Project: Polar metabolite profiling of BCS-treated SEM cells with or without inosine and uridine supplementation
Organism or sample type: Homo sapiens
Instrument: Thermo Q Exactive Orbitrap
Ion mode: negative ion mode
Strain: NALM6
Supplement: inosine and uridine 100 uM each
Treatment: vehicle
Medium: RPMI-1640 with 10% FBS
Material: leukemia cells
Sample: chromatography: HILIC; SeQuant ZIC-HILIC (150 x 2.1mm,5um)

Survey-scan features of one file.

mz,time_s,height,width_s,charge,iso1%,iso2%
200.009,1002,2.8e4,21,-,-,-
206.031,1002,2.7e4,27,-,-,-
388.892,1002,2.7e4,46,-,-,-
128.037,1004,9.0e5,8,-,-,-
173.047,1004,3.3e4,44,-,-,-
132.869,1005,1.5e5,132,-,-,-
175.018,1005,4.1e4,19,-,-,-
187.026,1005,3.0e4,44,-,-,-
332.897,1005,2.7e4,59,-,-,-
89.024,1006,6.0e5,11,-,-,-
134.866,1006,8.6e4,90,-,-,-
128.037,1007,9.7e5,17,-,-,-
208.935,1007,1.8e5,75,-,-,-
394.944,1007,3.9e4,36,-,-,-
215.014,1007,3.8e4,33,-,-,-
235.954,1007,3.5e4,35,-,-,-
176.934,1007,3.1e4,23,-,-,-
286.987,1007,2.9e4,17,-,-,-
135.058,1007,2.6e4,49,-,-,-
236.912,1008,5.6e4,59,-,-,-
417.031,1008,3.6e4,24,-,-,-
313.931,1010,5.6e4,30,-,-,-
228.994,1011,1.7e5,67,-,-,-
286.912,1011,1.0e5,57,-,-,-
292.891,1011,6.1e4,80,-,-,-
175.018,1011,3.9e4,22,-,-,-
217.977,1011,3.2e4,12,-,-,-
94.977,1011,2.6e4,10,-,-,-
89.024,1013,5.8e5,7,-,-,-
288.909,1015,4.4e4,48,-,-,-
228.000,1015,3.1e4,76,-,-,-
128.012,1017,6.4e4,65,-,-,-
155.073,1019,2.7e4,13,-,-,-
169.099,1019,2.7e4,18,-,-,-
143.000,1024,2.3e5,29,-,-,-
124.005,1024,2.8e4,12,-,-,-
174.963,1028,2.8e4,23,-,-,-
175.019,1029,2.8e4,15,-,-,-
80.965,1035,5.1e5,10,-,-,-
129.021,1036,1.0e6,12,-,-,-
100.986,1036,3.6e5,34,-,-,-
396.970,1038,9.3e4,5,-,-,-
